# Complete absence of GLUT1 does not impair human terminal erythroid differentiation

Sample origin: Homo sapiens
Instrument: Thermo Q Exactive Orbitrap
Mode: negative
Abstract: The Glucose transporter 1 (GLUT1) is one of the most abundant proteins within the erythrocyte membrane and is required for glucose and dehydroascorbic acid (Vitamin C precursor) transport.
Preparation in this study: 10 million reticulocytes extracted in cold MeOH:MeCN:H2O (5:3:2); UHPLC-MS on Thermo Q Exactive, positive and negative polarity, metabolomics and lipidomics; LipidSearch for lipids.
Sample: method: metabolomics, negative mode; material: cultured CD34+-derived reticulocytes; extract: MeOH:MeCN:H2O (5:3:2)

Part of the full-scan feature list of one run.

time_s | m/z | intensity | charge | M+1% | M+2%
149 | 640.3525 | 3.4e4 | - | - | -
149 | 397.2233 | 2.5e4 | - | - | -
149 | 461.3481 | 4.9e3 | - | - | -
150 | 477.2645 | 3.3e4 | - | - | -
150 | 590.3823 | 1.0e4 | - | - | -
150 | 725.4934 | 1.9e4 | - | - | -
150 | 887.5644 | 1.9e4 | 1 | 54 | -
150 | 838.4328 | 1.5e4 | - | - | -
150 | 306.1345 | 1.3e4 | - | - | -
150 | 455.2474 | 1.2e4 | - | - | -
150 | 327.2541 | 9.2e3 | - | - | -
150 | 684.9566 | 8.5e3 | - | - | -
150 | 872.6381 | 8.5e3 | - | - | -
150 | 635.4526 | 8.4e3 | - | - | -
150 | 790.5968 | 8.2e3 | - | - | -
150 | 161.9344 | 7.1e3 | - | - | -
150 | 824.5445 | 7.0e3 | - | - | -
150 | 311.2592 | 7.0e3 | - | - | -
150 | 371.0656 | 6.6e3 | - | - | -
151 | 528.3091 | 1.9e4 | - | - | -
151 | 285.2434 | 6.7e3 | - | - | -
151 | 325.2859 | 5.0e4 | - | - | -
151 | 361.2628 | 4.9e4 | - | - | -
151 | 388.2818 | 2.2e4 | - | - | -
151 | 183.1016 | 7.3e3 | - | - | -
151 | 103.0385 | 6.9e3 | - | - | -
151 | 124.0389 | 6.1e3 | - | - | -
152 | 363.2598 | 1.6e4 | - | - | -
152 | 325.2752 | 6.5e3 | - | - | -
152 | 153.0909 | 5.8e3 | - | - | -
152 | 227.1647 | 5.4e3 | - | - | -
152 | 819.5944 | 4.1e4 | - | - | -
152 | 790.5380 | 2.8e4 | - | - | -
152 | 536.4069 | 2.5e4 | - | - | -
152 | 387.2933 | 2.4e4 | 1 | 23 | -
152 | 330.2915 | 2.0e4 | - | - | -
152 | 832.5124 | 1.2e4 | - | - | -
152 | 831.5946 | 1.1e4 | - | - | -
152 | 472.2588 | 9.5e3 | - | - | -
152 | 839.4354 | 9.4e3 | - | - | -
